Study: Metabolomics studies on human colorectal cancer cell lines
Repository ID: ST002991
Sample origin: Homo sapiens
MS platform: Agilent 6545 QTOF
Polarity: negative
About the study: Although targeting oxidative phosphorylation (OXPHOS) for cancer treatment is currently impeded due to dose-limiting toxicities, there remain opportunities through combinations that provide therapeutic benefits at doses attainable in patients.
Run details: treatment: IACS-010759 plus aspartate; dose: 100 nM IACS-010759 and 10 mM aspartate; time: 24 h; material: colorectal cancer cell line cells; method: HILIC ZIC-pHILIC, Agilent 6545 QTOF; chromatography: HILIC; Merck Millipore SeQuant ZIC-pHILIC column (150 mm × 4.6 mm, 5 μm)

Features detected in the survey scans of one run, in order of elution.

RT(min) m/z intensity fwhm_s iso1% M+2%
2.10 326.532 3.7e3 5 - -
2.10 140.001 3.7e3 5 - -
2.10 124.988 3.1e3 12 - -
2.10 464.074 2.3e3 4 - -
2.10 311.187 1.9e3 7 - -
2.12 451.100 7.4e3 11 - -
2.12 268.010 6.2e3 14 - -
2.12 343.057 4.0e3 11 - -
2.12 281.003 3.1e3 50 - -
2.12 223.170 2.0e3 5 - -
2.13 394.997 3.4e3 14 - -
2.13 345.001 2.8e3 7 - -
2.13 526.598 1.9e3 3 - -
2.14 478.086 5.4e3 8 - -
2.14 241.000 2.6e3 9 - -
2.14 353.079 2.1e3 10 - -
2.14 147.043 2.1e3 5 - -
2.16 268.028 3.4e3 11 - -
2.16 254.018 2.9e3 7 - -
2.16 352.098 2.5e3 8 - -
2.16 250.998 2.0e3 6 - -
2.16 111.006 1.9e3 10 - -
2.16 463.090 1.9e3 6 - -
2.17 560.899 5.7e3 7 - -
2.17 303.546 2.7e3 7 - -
2.17 331.001 1.9e3 17 - -
2.18 247.460 3.7e3 9 - -
2.21 120.053 5.4e3 17 - -
2.21 225.005 3.7e3 9 - -
2.21 225.021 3.1e3 11 - -
2.21 254.041 2.1e3 5 - -
2.22 224.037 2.9e3 5 - -
2.22 344.999 2.8e3 45 - -
2.27 477.727 2.3e3 6 - -
2.30 251.030 3.6e3 14 - -
2.30 562.900 3.3e3 5 - -
2.32 311.188 2.8e3 7 - -
2.32 250.999 2.1e3 12 - -
2.32 594.990 1.9e3 5 - -
2.35 247.453 3.8e3 13 - -
2.35 508.064 2.3e3 9 - -
2.35 209.009 2.2e3 11 - -
2.35 469.948 2.2e3 7 - -
2.35 174.023 2.0e3 11 - -
2.37 219.011 4.2e3 20 - -
2.37 357.930 2.0e3 10 - -
2.37 295.003 2.0e3 14 - -
2.39 111.001 2.5e3 69 - -
2.41 581.958 2.0e3 63 - -
2.42 603.987 2.6e3 16 - -
2.43 594.990 2.1e3 5 - -
2.43 344.062 1.9e3 29 - -
2.45 165.000 3.3e3 40 - -
2.45 394.997 2.9e3 10 - -
2.46 166.070 2.1e3 45 - -
2.48 617.080 1.9e3 5 - -
2.49 444.996 2.8e3 7 - -
2.50 494.992 2.6e3 7 - -
2.50 61.989 2.0e3 12 - -
2.51 218.014 3.8e3 46 - -
2.52 132.923 2.7e3 53 - -
2.54 251.030 2.5e3 30 - -
2.55 560.900 5.8e3 14 - -
2.57 247.458 3.8e3 10 - -
2.58 498.978 3.3e3 22 - -
2.59 135.985 2.6e3 65 - -
2.60 326.051 2.4e3 28 - -
2.64 175.003 2.3e3 30 - -
2.64 217.000 1.9e3 32 - -
2.66 120.053 3.9e3 7 - -
2.66 544.992 2.3e3 18 - -
2.67 560.899 5.8e3 7 - -
2.68 218.993 8.8e3 47 - -
2.68 207.995 3.3e3 44 - -
2.69 219.011 5.0e3 30 - -
2.69 251.000 1.9e3 5 - -
2.69 325.046 1.9e3 5 - -
2.70 130.017 9.0e3 47 - -
2.71 86.011 8.7e3 64 - -
2.71 394.997 2.6e3 10 - -
2.71 331.001 2.0e3 18 - -
2.74 130.031 4.8e3 48 - -
2.76 208.991 4.2e3 55 - -
2.78 471.941 8.8e3 55 - -
2.78 245.917 1.9e3 34 - -
2.79 436.109 3.7e3 5 - -
2.79 105.017 3.2e3 42 - -
2.80 129.021 3.3e3 48 - -
2.80 122.968 2.7e3 55 - -
2.81 217.997 7.8e3 45 - -
2.81 174.024 3.3e3 38 - -
2.81 209.009 2.3e3 27 - -
2.83 166.054 3.4e3 55 - -
2.84 352.098 5.0e3 32 - -
2.85 498.953 6.3e3 52 - -
2.85 498.979 3.2e3 9 - -
2.85 164.003 2.0e3 51 - -
2.87 283.283 2.8e3 51 - -
2.89 560.899 5.6e3 22 - -
2.89 471.966 4.4e3 53 - -
